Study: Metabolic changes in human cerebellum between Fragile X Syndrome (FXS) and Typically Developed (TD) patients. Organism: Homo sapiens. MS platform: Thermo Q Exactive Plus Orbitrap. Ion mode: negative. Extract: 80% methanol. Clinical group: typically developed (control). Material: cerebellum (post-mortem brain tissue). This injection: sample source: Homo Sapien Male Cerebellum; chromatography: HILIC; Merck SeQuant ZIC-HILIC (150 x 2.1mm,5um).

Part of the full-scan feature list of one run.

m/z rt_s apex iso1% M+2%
93.033 10 1.3e6 - -
88.039 10 2.1e5 - -
94.979 11 3.1e5 - -
117.927 13 3.0e5 - -
94.979 20 3.1e5 - -
93.033 21 1.3e6 - -
106.040 24 1.7e6 5 -
83.024 24 6.2e5 - -
107.035 24 5.0e5 - -
109.039 24 3.7e5 - -
94.979 24 3.3e5 - -
132.056 24 3.1e5 - -
145.051 24 2.8e5 - -
91.029 24 2.0e5 - -
121.028 30 2.0e5 - -
133.991 33 2.0e5 - -
115.075 36 3.4e5 - -
93.033 37 1.3e6 - -
94.979 37 3.0e5 - -
117.927 43 2.9e5 - -
106.040 45 1.1e6 - -
94.979 49 3.0e5 - -
146.965 51 5.0e5 - -
117.927 51 3.0e5 - -
94.979 52 2.7e5 - -
106.040 57 2.1e6 5 -
83.024 57 6.8e5 - -
107.035 57 6.1e5 - -
109.040 57 5.4e5 - -
145.051 57 3.8e5 - -
132.056 57 3.5e5 - -
134.894 58 2.2e5 - -
93.033 62 1.3e6 - -
146.965 62 4.8e5 - -
146.024 62 2.3e5 - -
117.927 64 2.9e5 - -
143.107 67 2.5e5 - -
93.033 68 1.3e6 - -
94.979 70 2.9e5 - -
106.040 73 1.5e6 6 -
107.035 73 4.7e5 - -
132.056 73 3.7e5 - -
145.051 73 2.8e5 - -
93.033 74 1.3e6 - -
115.075 74 3.6e5 - -
146.965 76 5.2e5 - -
94.979 76 3.0e5 - -
91.021 77 2.0e5 - -
106.040 78 2.1e6 5 -
84.008 78 2.0e5 - -
107.035 80 7.1e5 - -
109.039 80 4.6e5 - -
132.056 80 4.1e5 - -
145.051 80 4.0e5 - -
171.067 80 2.1e5 - -
131.035 80 2.1e5 - -
120.056 80 2.0e5 - -
106.040 84 1.8e6 - -
83.024 84 6.9e5 - -
117.927 86 3.0e5 - -
93.033 90 1.3e6 - -
115.075 92 4.0e5 - -
91.021 93 2.1e5 - -
146.965 95 5.3e5 - -
117.927 95 3.1e5 - -
131.035 96 2.0e5 - -
146.024 98 2.3e5 - -
94.979 99 2.9e5 - -
134.894 99 2.3e5 - -
143.107 100 2.5e5 - -
117.927 103 2.9e5 - -
107.035 105 6.3e5 4 -
145.051 105 4.0e5 6 -
83.024 106 5.9e5 - -
143.107 106 2.6e5 - -
92.024 106 2.2e5 - -
136.051 106 2.1e5 - -
93.033 108 1.3e6 - -
115.075 111 3.6e5 - -
133.991 111 2.3e5 - -
121.028 111 2.1e5 - -
485.283 112 2.9e5 31 -
106.040 114 2.5e6 6 -
265.148 114 9.8e5 12 4
109.039 114 6.3e5 - -
145.051 114 5.1e5 - -
885.552 114 3.1e5 53 22
298.157 114 2.7e5 10 -
91.029 114 2.6e5 - -
92.024 114 2.5e5 - -
834.531 114 2.2e5 - -
136.051 114 2.2e5 - -
134.035 114 2.1e5 - -
131.035 114 2.1e5 - -
148.051 114 2.0e5 - -
835.535 114 2.0e5 56 -
788.546 115 3.6e5 54 12
83.024 118 6.9e5 - -
227.201 119 1.7e7 16 1
248.080 119 2.4e5 24 -
374.245 120 1.0e6 22 3
236.096 121 5.7e5 9 4
117.927 121 2.9e5 - -
143.107 121 2.4e5 - -
133.991 121 2.3e5 - -
83.024 124 5.3e5 - -
109.039 125 4.9e5 7 -
132.056 125 4.5e5 - -
145.051 125 4.0e5 - -
146.965 125 2.7e5 - -
120.056 125 2.3e5 - -
171.067 125 2.1e5 - -
146.024 127 2.7e5 - -
568.269 127 3.5e5 32 -
619.289 130 2.6e5 32 11
599.321 130 6.9e5 29 7
146.024 131 2.2e5 - -
146.965 134 3.1e5 - -
94.979 134 2.9e5 - -
106.040 136 2.3e6 6 -
107.035 136 7.8e5 - -
83.024 136 6.1e5 - -
109.039 136 5.3e5 - -
143.107 136 4.3e5 9 -
132.056 136 4.2e5 7 -
145.051 136 4.2e5 - -
91.029 136 2.8e5 - -
117.927 136 2.7e5 - -
571.289 136 2.3e5 28 6
120.056 136 2.0e5 - -
92.024 136 2.0e5 - -
93.033 140 1.3e6 - -
129.091 141 5.1e5 - -
106.040 143 2.3e6 5 -
107.035 143 6.7e5 - -
132.056 143 4.3e5 - -
145.051 143 3.8e5 - -
242.176 143 2.0e5 13 -
94.979 147 2.8e5 - -
734.914 150 1.3e6 76 -
213.963 150 7.1e5 6 11
771.932 150 4.3e5 71 -
285.126 150 2.3e5 14 -
202.108 152 1.0e6 11 -
236.093 152 7.2e5 11 -
115.075 152 5.1e5 - -
836.453 152 2.9e5 75 -
172.990 152 2.6e5 - -
917.481 153 6.0e6 98 -
931.496 153 1.9e6 92 -
926.486 153 4.3e5 87 -
722.353 153 2.3e5 121 -
940.501 153 2.0e5 82 -
708.350 155 7.8e5 109 -
717.693 155 4.4e5 110 -
133.991 155 3.1e5 - -
180.033 155 2.0e5 - -
106.040 158 2.4e6 - -
107.035 158 8.8e5 - -
132.056 158 5.7e5 - -
145.051 158 5.1e5 - -
83.024 158 4.6e5 - -
91.029 158 2.5e5 - -
134.035 158 2.1e5 - -
146.024 162 2.4e5 - -
121.028 162 2.0e5 - -
143.107 163 2.5e5 - -
84.008 163 2.0e5 - -
91.021 165 2.5e5 - -
80.964 171 3.1e5 - -
107.035 172 6.0e5 - -
94.979 172 3.1e5 - -
93.033 174 1.3e6 - -
117.927 175 2.5e5 - -
106.040 177 2.0e6 - -
146.965 177 2.1e5 - -
143.107 178 2.6e5 - -
93.033 184 1.3e6 - -
121.028 184 3.2e5 - -
146.965 184 2.4e5 - -
146.024 185 2.3e5 - -
190.054 188 8.7e5 12 5
121.028 190 3.5e5 10 -
121.040 193 3.0e5 - -
89.023 197 2.9e5 - -
93.033 200 1.3e6 - -
94.979 201 3.1e5 - -
106.040 204 3.5e6 5 1
107.035 204 1.1e6 4 -
83.024 204 8.1e5 - -
109.039 204 7.1e5 - -
145.051 204 6.9e5 - -
132.056 204 6.4e5 7 -
91.029 204 3.5e5 - -
131.035 204 3.4e5 - -
134.035 204 3.2e5 - -
157.051 204 3.1e5 - -
171.067 204 2.9e5 - -
120.056 204 2.8e5 - -
148.051 204 2.6e5 - -
136.051 204 2.6e5 - -
186.078 204 2.4e5 - -
130.040 204 2.4e5 - -
163.062 204 2.4e5 - -
122.035 204 2.4e5 - -
150.066 204 2.3e5 - -
82.028 204 2.2e5 - -
159.067 204 2.2e5 - -
118.040 204 2.1e5 - -
133.051 204 2.1e5 - -
92.024 204 2.1e5 - -
90.008 204 2.1e5 - -
123.055 204 2.1e5 - -
107.024 204 2.0e5 - -
124.050 204 2.0e5 - -
146.965 207 2.7e5 - -
143.107 207 2.7e5 - -
183.065 212 4.7e5 9 -
117.927 212 3.1e5 - -
143.107 216 2.5e5 - -
91.021 216 2.0e5 - -
145.051 218 4.6e5 5 -
94.979 218 3.1e5 - -
107.035 219 6.4e5 5 -
106.040 222 1.2e6 - -
146.965 223 3.2e5 - -
115.075 225 4.0e5 - -
143.107 225 2.5e5 - -
117.927 229 3.4e5 - -
106.040 231 1.2e6 - -
145.051 231 2.2e5 - -
94.979 232 3.3e5 - -
117.927 234 3.5e5 - -
93.033 235 1.3e6 - -
133.991 237 2.2e5 - -
111.019 240 1.3e6 4 -
146.965 240 3.1e5 - -
94.979 245 3.3e5 - -
109.039 245 3.1e5 - -
143.107 245 2.6e5 - -
93.033 247 1.3e6 - -
146.965 247 2.8e5 - -
91.021 247 2.0e5 - -
106.040 248 2.1e6 - -
103.039 248 4.4e5 - -
83.024 250 5.3e5 - -
117.927 250 3.8e5 - -
134.046 250 2.0e5 - -
107.035 251 7.0e5 - -
109.039 251 5.0e5 5 -
132.056 251 4.7e5 6 -
145.051 251 4.0e5 9 -
94.979 251 3.6e5 - -
91.029 251 2.3e5 - -
148.051 251 2.2e5 - -
171.067 251 2.0e5 - -
103.039 253 4.1e5 5 -
133.991 253 2.1e5 - -
94.979 259 3.8e5 - -
189.033 259 3.2e5 - -
132.011 260 1.5e6 5 4
121.028 261 2.0e5 - -
94.979 264 3.8e5 - -
106.040 266 1.7e6 - -
107.035 266 5.7e5 - -
83.024 266 5.0e5 - -
145.051 266 3.7e5 - -
318.029 269 2.8e5 - -
218.103 270 1.2e6 11 4
146.965 272 2.6e5 - -
143.107 273 2.8e5 - -
146.024 273 2.4e5 - -
112.050 275 7.4e5 - -
94.979 275 3.7e5 - -
145.051 276 2.2e5 - -
106.040 280 1.7e6 - -
107.035 280 6.1e5 - -
82.953 280 2.1e5 - -
84.008 282 2.1e5 - -
109.039 283 5.1e5 - -
145.051 283 3.5e5 - -
91.021 283 2.1e5 - -
132.056 286 4.4e5 - -
306.058 288 1.6e6 9 2
93.033 288 1.3e6 - -
243.062 288 9.5e5 - -
117.927 288 4.9e5 - -
360.998 288 4.3e5 - -
133.991 288 3.1e5 - -
146.024 288 2.4e5 - -
164.071 289 2.4e6 10 -
111.019 289 1.1e6 5 -
94.979 289 4.5e5 - -
114.933 292 2.4e5 - -
109.039 295 3.1e5 - -
143.107 295 2.8e5 - -
103.039 295 2.5e5 - -
117.927 296 4.6e5 - -
146.024 298 2.3e5 - -
93.033 299 1.3e6 - -
89.023 299 1.2e6 - -
146.965 301 4.3e5 - -
136.033 301 3.1e5 - -
220.008 302 2.6e5 - -
94.979 304 5.0e5 - -
91.039 304 4.8e5 - -
135.030 305 6.7e6 - -
234.956 305 1.6e6 - -
115.075 305 4.7e5 - -
293.052 305 4.1e5 10 -
89.023 307 2.7e7 6 -
157.012 307 3.9e5 - -
133.991 307 2.6e5 - -
93.033 310 1.3e6 - -
121.028 310 2.5e5 - -
89.023 311 5.9e7 3 -
199.037 311 2.8e5 - -
94.979 312 5.4e5 - -
115.075 312 4.3e5 - -
87.007 312 2.1e5 - -
89.023 315 5.7e7 3 1
131.090 315 2.8e5 - -
94.979 317 5.8e5 - -
146.024 317 2.5e5 - -
130.086 318 4.9e6 - -
89.023 320 2.1e7 - -
106.040 323 1.8e6 - -
109.039 323 4.8e5 - -
145.051 323 3.5e5 - -
91.029 323 2.1e5 - -
136.051 323 2.0e5 - -
146.965 324 8.4e5 - -
161.913 324 4.4e5 - -
94.979 326 5.5e5 - -
121.028 326 2.2e5 - -
117.927 328 4.3e5 - -
89.023 330 2.4e6 - -
94.979 330 5.6e5 - -
91.021 330 2.0e5 - -
84.008 330 2.0e5 - -
143.107 331 3.0e5 - -
121.028 331 2.2e5 - -
106.040 333 9.4e5 - -
129.091 333 5.9e5 - -
146.024 333 2.5e5 - -
217.083 334 7.4e5 10 -
129.037 334 2.5e5 - -
317.008 334 2.0e5 15 -
94.979 336 5.8e5 - -
135.030 336 4.3e5 5 -
267.074 337 2.2e6 11 1
128.034 339 5.9e6 - -
227.960 339 8.2e5 - -
117.927 340 4.6e5 - -
91.021 340 2.0e5 - -
115.075 342 5.0e5 - -
145.051 342 2.1e5 - -
93.033 344 1.3e6 - -
148.043 344 8.5e5 11 5
203.082 347 8.0e5 11 -
146.024 347 2.6e5 - -
117.927 349 5.3e5 - -
146.965 349 4.0e5 - -
121.028 350 2.1e5 11 -
106.040 352 1.8e6 5 -
107.035 352 6.9e5 - -
132.056 352 3.9e5 - -
145.051 352 3.9e5 - -
83.024 352 2.2e5 - -
131.035 352 2.1e5 - -
146.965 353 3.8e5 - -
94.979 355 5.7e5 - -
145.051 355 2.8e5 - -
89.023 358 1.3e6 - -
129.091 358 6.0e5 - -
117.927 358 5.2e5 - -
146.045 358 4.1e5 5 -
94.979 359 5.8e5 - -
114.933 359 2.3e5 - -
124.990 362 8.4e5 2 5
114.933 362 2.4e5 - -
189.040 362 2.1e5 - -
109.039 365 2.3e5 - -
89.023 368 1.3e6 - -
94.979 368 5.8e5 - -
146.024 369 2.6e5 - -
146.965 371 3.8e5 - -
163.060 371 3.1e5 6 -
90.932 371 2.9e5 - -
114.933 371 2.4e5 - -
121.028 371 2.1e5 - -
117.927 372 5.6e5 - -
94.979 377 5.9e5 - -
150.041 377 2.1e5 - -
89.023 381 1.1e6 - -
150.017 382 2.7e5 - -
151.025 384 5.0e6 5 1
129.091 384 5.8e5 - -
214.021 384 2.1e5 - -
250.951 384 9.6e5 - -
